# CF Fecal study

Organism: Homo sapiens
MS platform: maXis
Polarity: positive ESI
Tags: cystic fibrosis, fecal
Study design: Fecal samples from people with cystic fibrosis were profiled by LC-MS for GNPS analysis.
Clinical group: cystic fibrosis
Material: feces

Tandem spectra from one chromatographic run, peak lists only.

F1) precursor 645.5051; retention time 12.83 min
4-15%: 642.4764 580.5150 576.4663 187.1473 347.2178
15-50%: 578.5112 579.5159
50-100%: 645.5064 643.4885

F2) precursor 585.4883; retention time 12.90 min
4-15%: 306.2823 269.2448 303.2306 237.2185 145.1053 583.4592 583.5237 221.2220 263.2358 321.2384 303.2869 305.2440
15-50%: 302.2865 582.4513
50-100%: 585.4914

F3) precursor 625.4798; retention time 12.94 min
0-4%: 244.1649 303.1924 331.2238 448.3018 164.1164 189.1206 197.1207 317.2237
4-15%: 247.1332 215.1474 330.2160 622.4883 623.3693 275.1624 622.0215 487.3302 186.1275 263.2401 308.2550 175.1340 276.1682 505.3258 109.1050 622.8948 205.1231
15-50%: 623.4697 261.1474
50-100%: 625.4803

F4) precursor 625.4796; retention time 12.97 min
4-15%: 261.1440 332.2308 383.2872 346.2701 109.1027 588.4996 323.2592 622.4841 331.2123 275.1633 123.1177 263.2327 280.2657 308.2550 623.0352 175.1271 273.1840 587.5095 201.1577
15-50%: 623.4633
50-100%: 625.4772

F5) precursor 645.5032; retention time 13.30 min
4-15%: 349.2388 347.2170 181.1228 247.8251 186.1230 244.1658 642.5201 333.2404 233.1673 314.2656 255.1592 209.1112 297.2745 341.2296 642.4661 175.1516 389.2410 365.2641 487.3166
15-50%: 643.4910
50-100%: 645.5027

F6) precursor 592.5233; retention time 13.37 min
0-4%: 171.1363
4-15%: 277.2121 293.2044 322.2458 323.2525 247.2366 590.5562 296.2329 310.3152 295.2240 589.5492
15-50%: 590.4786 589.4758
50-100%: 592.5186

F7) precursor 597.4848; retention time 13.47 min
4-15%: 266.2547 153.1292 191.1756 177.1669 594.5342 163.1475 299.2825 311.3115 595.4727 111.0828 171.1395 181.1562
15-50%: 265.2532 298.2816
50-100%: 597.4860 297.2792

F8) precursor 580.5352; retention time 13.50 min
4-15%: 543.4647 576.5040 578.5009 205.1947 111.1211 174.1360 181.1562 219.2176 107.0827 227.2022 283.2650
15-50%: 265.2521 247.2422 302.2823 280.2337 125.1335 577.5057 109.1007 298.2816 200.1171 564.5314 281.2451 121.1019 263.2388
50-100%: 279.2329 297.2787

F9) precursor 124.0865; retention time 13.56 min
4-15%: 107.0583
50-100%: 124.0867

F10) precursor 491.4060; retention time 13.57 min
4-15%: 474.4037
15-50%: 489.5120 242.2806 270.3153
50-100%: 491.4042

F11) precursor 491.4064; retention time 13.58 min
4-15%: 207.0980 270.3269 489.5145
50-100%: 491.4055

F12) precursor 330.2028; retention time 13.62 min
4-15%: 230.1397 125.0710 94.1140 298.2859
15-50%: 165.1129 124.0877 166.0959 208.1253 148.0866
50-100%: 207.1254

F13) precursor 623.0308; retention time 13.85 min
15-50%: 351.9582 477.9888 290.9242 287.9488 475.9931 455.9892 248.9825 311.9427 415.9788 331.9572 413.9779 333.9405 558.0076 245.9348 267.9407 334.9277 268.9196
50-100%: 540.0043 623.0302 393.9694

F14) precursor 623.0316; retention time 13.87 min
15-50%: 247.9343 455.9902 274.9276 411.9785 351.9591 269.9361 413.9736 291.9429 558.0101 232.9260 248.9146 245.9360 353.9590 290.9246 395.9729 287.9462 349.9667 208.9652 457.9795 125.9903 336.9633
50-100%: 477.9917 415.9632 623.0316 393.9712 475.9875 331.9536 540.0040

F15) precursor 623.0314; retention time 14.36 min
4-15%: 351.9615
15-50%: 477.9868 413.9788 558.0168 331.9508 349.9767 186.9634 267.9464 476.0078 289.9401 455.9895 395.9625 290.9225 415.9677
50-100%: 623.0315 540.0019

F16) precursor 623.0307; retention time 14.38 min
15-50%: 558.0205 455.9830 373.9675 290.9257 413.9746 245.9399 331.9485 289.9373 415.9630 269.9360 248.9792 352.9447 559.0297 168.0045 519.9983 292.9254 370.9554 274.9243 287.9355 477.0103
50-100%: 477.9905 540.0080 623.0344 475.9904 393.9700

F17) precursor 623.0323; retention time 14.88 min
4-15%: 329.9610 331.0092 391.9718
15-50%: 475.9862 393.9684 558.0189 477.9884 541.0026 290.9179 331.9559 337.2023 457.9862 289.9457 415.9722 476.9932 274.9268 351.9682 413.9770 371.9688 455.9906 353.9535 479.0002 560.0181
50-100%: 623.0306 540.0061
